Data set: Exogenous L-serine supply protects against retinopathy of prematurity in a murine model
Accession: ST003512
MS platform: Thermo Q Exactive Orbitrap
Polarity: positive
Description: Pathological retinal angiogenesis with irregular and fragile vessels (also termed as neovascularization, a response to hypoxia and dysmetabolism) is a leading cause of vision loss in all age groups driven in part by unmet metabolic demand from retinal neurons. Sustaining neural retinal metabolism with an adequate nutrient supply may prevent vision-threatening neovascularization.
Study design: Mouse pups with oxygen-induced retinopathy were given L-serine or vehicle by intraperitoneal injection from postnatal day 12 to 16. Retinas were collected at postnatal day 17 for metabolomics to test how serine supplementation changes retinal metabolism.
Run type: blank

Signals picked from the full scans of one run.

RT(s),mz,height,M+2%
527,156.9613,6.9e3,-
527,128.0452,6.4e3,-
527,156.9835,6.1e3,-
527,273.0597,6.0e3,-
528,204.0135,7.8e3,-
528,387.1356,5.6e3,-
529,224.0439,8.1e3,-
529,164.1356,5.9e3,-
531,179.0631,7.7e3,-
531,355.9329,7.4e3,-
531,469.9366,6.0e3,-
532,154.0969,4.1e4,-
532,85.0764,4.1e4,-
532,128.0816,4.1e4,-
532,103.0868,3.9e4,-
532,87.0557,3.8e4,-
532,100.0507,3.7e4,-
532,116.0818,3.7e4,-
532,115.0866,3.3e4,-
532,213.1257,3.2e4,-
532,99.0919,2.9e4,-
532,156.0762,2.9e4,-
532,146.0919,2.7e4,-
532,170.0919,2.6e4,-
532,74.0853,2.4e4,-
532,87.0921,2.4e4,-
532,123.0664,2.4e4,-
532,74.1084,2.3e4,-
532,136.0865,2.3e4,-
532,129.0655,1.9e4,-
532,193.1076,1.7e4,-
532,116.1070,1.6e4,-
532,143.0812,1.6e4,-
532,141.0654,1.5e4,-
532,372.1491,1.4e4,-
532,210.1956,1.2e4,-
532,72.0449,1.2e4,-
532,134.1172,1.2e4,-
532,156.1490,1.1e4,-
532,127.0613,1.1e4,-
532,195.0868,1.1e4,-
532,139.0862,9.5e3,-
532,111.0666,9.1e3,-
532,144.1380,9.1e3,-
532,127.1228,8.3e3,-
532,76.0762,8.2e3,-
532,141.1018,7.5e3,-
532,137.0705,7.5e3,-
532,171.1122,7.1e3,-
532,111.1169,6.4e3,-
534,244.0919,1.1e4,-
534,473.3191,8.5e3,-
534,252.1252,6.7e3,-
534,127.0751,6.3e3,-
534,152.0701,6.0e3,-
534,189.0400,5.8e3,-
534,105.0700,5.6e3,-
535,447.3455,8.1e3,-
535,399.3455,7.1e3,-
535,225.1952,6.4e3,-
535,179.1060,6.2e3,-
535,221.8588,5.6e3,-
536,145.0137,4.1e4,-
536,210.8980,1.6e4,-
536,266.0737,6.9e3,-
536,114.1131,6.2e3,-
538,258.9746,5.9e3,-
538,209.1528,5.6e3,-
538,133.0758,5.5e3,-
539,78.9847,5.9e3,-
539,238.9137,5.9e3,-
540,164.0912,2.3e4,-
540,200.0729,7.8e3,-
540,107.0605,5.5e3,-
542,105.0741,2.0e4,-
542,122.0079,7.0e3,-
542,178.1069,5.9e3,-
543,112.0951,6.1e3,-
543,217.1175,5.7e3,-
545,177.0571,7.0e3,-
545,235.1683,6.7e3,-
545,182.1170,6.4e3,-
545,174.1119,5.8e3,-
546,202.1541,1.1e4,-
546,388.3407,7.4e3,-
546,244.0781,6.8e3,-
546,234.9109,6.0e3,-
547,231.0651,8.2e3,-
547,146.1171,7.9e3,-
547,338.8686,7.8e3,-
547,345.0964,7.7e3,-
547,238.9136,6.8e3,-
549,167.0251,5.6e3,-
550,306.0797,3.4e4,-
550,284.0978,1.8e4,-
550,204.0859,8.5e3,-
550,270.3144,7.9e3,-
550,282.0507,6.3e3,-
550,240.0037,5.8e3,-
552,144.9497,4.3e4,-
552,322.0537,1.4e4,-
552,433.3297,6.6e3,-
552,168.0286,6.1e3,-
552,105.1024,5.8e3,-
553,170.0641,2.2e4,-
553,339.3439,1.4e4,-
553,174.0380,7.8e3,-
553,144.0649,7.6e3,-
553,139.0750,6.5e3,-
553,259.1894,6.5e3,-
553,264.0362,5.6e3,-
553,96.9954,5.6e3,-
554,113.0346,2.5e4,-
554,122.1058,1.2e4,-
554,255.0602,1.0e4,-
554,196.8836,9.2e3,-
554,240.1068,8.9e3,-
554,78.3580,7.7e3,-
554,224.0440,7.2e3,-
554,155.0810,5.9e3,-
554,160.0963,5.5e3,-
556,324.8445,2.4e4,-
556,95.0243,1.5e4,-
556,169.1329,7.7e3,-
557,177.1267,6.8e3,-
557,276.1067,6.8e3,-
557,83.0860,6.0e3,-
558,230.0490,2.5e4,-
558,144.1015,1.2e4,-
558,187.1070,9.4e3,-
558,359.0242,6.6e3,-
558,352.9078,6.3e3,-
558,221.8602,5.9e3,-
558,142.1587,5.5e3,-
560,199.0357,7.8e3,-
560,225.0725,7.5e3,-
560,258.9746,5.8e3,-
561,144.9505,4.4e4,-
561,122.0564,1.3e4,-
561,166.0493,6.2e3,-
563,146.9472,2.0e4,-
563,433.3299,6.3e3,-
563,144.0652,5.9e3,-
563,128.0452,5.8e3,-
563,108.0809,5.6e3,-
564,245.0232,2.8e4,-
564,322.8463,2.2e4,-
564,326.8426,1.2e4,-
564,182.1646,9.1e3,-
564,400.8862,8.7e3,-
564,161.1836,8.3e3,-
564,170.1533,6.3e3,-
564,114.0692,6.3e3,-
565,178.1332,2.3e4,-
565,150.0545,6.3e3,-
565,114.1110,6.3e3,-
567,251.0310,1.4e4,-
567,236.9091,6.7e3,-
567,233.0622,6.3e3,-
567,663.4517,6.2e3,-
567,198.1845,6.0e3,-
568,429.1466,9.5e3,-
568,82.0656,6.5e3,-
568,189.0401,6.4e3,-
568,104.0514,6.3e3,-
568,264.9537,6.1e3,-
568,164.9824,6.1e3,-
568,151.0112,6.1e3,-
570,185.1166,7.5e3,-
570,196.9537,6.6e3,-
570,78.9847,6.0e3,-
570,69.8932,5.9e3,-
571,310.1305,1.9e4,-
571,240.9972,1.2e4,-
571,124.1119,8.8e3,-
571,225.1952,6.5e3,-
571,276.1067,6.1e3,-
572,391.2828,7.5e3,-
572,382.8755,7.3e3,-
572,149.0817,7.1e3,-
572,127.0752,5.5e3,-
574,187.1434,8.4e3,-
574,328.0101,6.0e3,-
574,228.1950,5.7e3,-
574,279.1005,5.5e3,-
574,350.0755,5.5e3,-
575,204.1223,7.1e3,-
576,240.9174,6.4e3,-
576,213.1125,6.1e3,-
578,145.0130,4.4e4,-
578,166.1068,1.7e4,-
578,122.1052,1.3e4,-
578,220.9899,1.0e4,-
578,168.1125,6.2e3,-
579,447.3455,8.4e3,-
579,151.0609,6.5e3,-
581,235.0599,4.2e4,-
581,196.0597,8.2e3,-
581,274.9306,7.9e3,-
581,164.1357,6.7e3,-
581,120.0655,6.6e3,-
581,152.1065,6.5e3,-
581,148.0864,5.9e3,-
581,104.0899,5.5e3,-
582,121.0284,1.2e4,-
582,213.0725,7.3e3,-
582,135.1013,6.2e3,-
582,195.0869,5.7e3,-
582,416.3719,5.6e3,-
583,167.0333,1.9e4,-
583,146.9484,1.4e4,-
583,189.0152,1.3e4,-
583,122.0572,9.0e3,-
585,232.9789,1.3e4,-
585,226.9708,1.1e4,-
585,355.0669,9.3e3,-
585,244.0782,6.2e3,-
585,246.0064,5.5e3,-
586,333.0850,3.4e4,-
586,138.0546,2.3e4,-
586,123.0800,6.5e3,-
586,229.2347,5.8e3,-
586,139.0750,5.5e3,-
592,136.0753,3.2e4,-
592,77.0917,3.1e4,-
592,282.1185,1.4e4,-
592,259.1894,7.2e3,-
592,95.0494,6.1e3,-
593,191.1042,1.5e4,-
593,123.0439,1.1e4,-
593,98.0780,9.0e3,-
593,266.0737,8.3e3,-
593,303.1175,8.1e3,-
593,128.0816,6.6e3,-
593,147.0436,6.2e3,-
594,174.0842,4.3e4,-
594,165.0541,1.7e4,-
596,127.0757,1.3e4,-
596,236.0713,6.8e3,-
597,130.0673,2.4e4,-
597,175.0571,1.4e4,-
597,721.6431,7.3e3,-
597,243.1079,7.2e3,-
597,532.4377,7.2e3,-
597,83.0860,5.7e3,-
597,123.0801,5.6e3,-
598,148.0963,1.9e4,-
598,78.3578,7.4e3,-
601,145.0141,3.2e4,-
601,122.1060,1.0e4,-
601,144.1016,7.6e3,-
601,194.1016,5.7e3,-
603,208.1172,6.4e3,-
603,203.1018,6.0e3,-
603,278.0916,5.7e3,-
603,204.0430,5.6e3,-
604,288.2019,1.3e4,-
604,173.0915,9.8e3,-
604,160.0963,6.1e3,-
604,152.1065,5.7e3,-
604,433.3299,5.6e3,-
604,178.1220,5.6e3,-
604,216.0345,5.5e3,-
605,227.1130,1.3e4,-
607,123.1167,6.7e3,-
607,184.1074,6.4e3,-
607,416.3719,5.7e3,-
608,229.1538,3.0e4,-
608,146.1535,6.1e3,-
609,178.1068,2.5e4,-
609,89.0349,2.4e4,-
609,185.1641,8.8e3,-
609,164.1357,6.8e3,-
609,316.2834,6.1e3,-
611,278.9021,1.9e4,-
611,370.0511,1.2e4,-
611,168.0761,5.6e3,-
612,347.1436,8.1e3,-
612,137.0455,6.1e3,-
612,259.1894,6.1e3,-
612,129.0544,5.5e3,-
612,96.0559,5.5e3,-
614,208.1266,7.3e3,-
614,174.0380,7.0e3,-
614,168.0287,5.8e3,-
615,160.1075,1.3e4,-
615,145.0967,5.8e3,-
619,151.0609,7.1e3,-
619,114.1117,6.3e3,-
619,134.1172,5.5e3,-
620,192.0317,2.3e4,-
620,146.0265,8.5e3,-
620,320.2419,7.1e3,-
620,235.1684,6.6e3,-
620,150.0545,6.3e3,-
620,278.0917,6.1e3,-
620,397.9146,6.0e3,-
620,177.1267,5.8e3,-
620,142.9477,5.5e3,-
622,144.9499,4.0e4,-
622,144.0651,6.9e3,-
622,306.0797,6.4e3,-
622,172.1690,5.9e3,-
622,88.4584,5.6e3,-
623,164.9949,8.0e3,-
623,284.3301,7.4e3,-
623,391.2829,5.9e3,-
623,244.0781,5.9e3,-
625,238.9135,5.7e3,-
627,247.1656,6.2e3,-
629,144.9510,2.8e4,-
629,146.9485,1.2e4,-
629,433.3298,6.9e3,-
629,370.0512,6.1e3,-
629,234.9107,5.8e3,-
629,292.1200,5.6e3,-
630,150.1120,5.8e3,-
632,162.0755,1.0e4,-
632,385.1274,7.5e3,-
632,151.0610,5.9e3,-
632,146.1647,5.6e3,-
633,145.0129,3.9e4,-
633,156.1490,1.1e4,-
633,116.0818,6.4e3,-
633,129.0656,6.3e3,-
633,179.9772,5.7e3,-
633,152.0425,5.5e3,-
634,293.0621,9.4e3,-
634,112.0951,6.3e3,-
634,266.0737,5.6e3,-
636,73.0653,6.6e3,-
639,224.9873,6.6e3,-
639,144.1016,5.6e3,-
640,148.0963,2.3e4,-
641,308.0899,1.6e4,-
641,134.1172,7.0e3,-
641,88.4586,5.8e3,-
641,236.9090,5.7e3,-
643,184.0598,6.4e3,-
643,156.9613,6.3e3,-
644,253.9450,1.1e4,-
644,122.0079,6.5e3,-
644,238.9137,5.9e3,-
645,242.9718,2.1e4,-
645,291.0672,1.6e4,-
645,186.0575,1.4e4,-
645,112.0757,7.4e3,-
645,111.1169,6.9e3,-
645,270.3144,6.8e3,-
645,141.0506,6.7e3,-
645,179.1060,6.2e3,-
645,167.0251,6.2e3,-
645,204.0431,5.6e3,-
647,75.0761,2.3e4,-
647,210.1957,1.0e4,-
647,97.0651,9.8e3,-
647,436.1955,6.4e3,-
648,229.0674,2.9e4,-
648,154.1333,1.2e4,-
648,279.0107,8.4e3,-
648,171.0646,7.4e3,-
648,252.9962,7.0e3,-
648,176.0911,6.7e3,-
648,125.0596,6.0e3,-
648,359.0242,5.8e3,-
648,164.1277,5.7e3,-
650,147.0122,1.6e4,-
650,127.1228,6.3e3,-
651,170.0919,3.9e4,-
651,174.1595,2.3e4,-
651,122.0571,8.7e3,-
651,185.1166,7.2e3,-
651,216.0346,7.1e3,-
651,387.1356,5.9e3,-
652,325.0421,7.8e3,-
652,433.3298,7.3e3,-
652,125.0959,5.9e3,-
652,347.0241,5.5e3,-
654,162.9972,6.8e3,-
655,147.0217,1.5e4,-
655,122.1059,9.9e3,-
655,166.0527,9.5e3,-
655,160.9008,7.5e3,-
655,177.1267,6.7e3,-
655,474.8922,6.3e3,-
655,347.1440,5.7e3,-
655,168.0761,5.7e3,-
657,151.0290,1.1e4,-
657,282.0508,7.3e3,-
657,400.8862,7.1e3,-
658,157.1330,2.8e4,-
658,664.1143,8.4e3,-
658,332.5605,8.2e3,-
658,299.2571,6.4e3,-
658,144.1015,5.8e3,-
659,139.0263,7.7e3,-
659,204.0135,5.6e3,-
661,174.1119,6.7e3,-
663,84.6774,7.3e3,-
663,98.0603,6.2e3,-
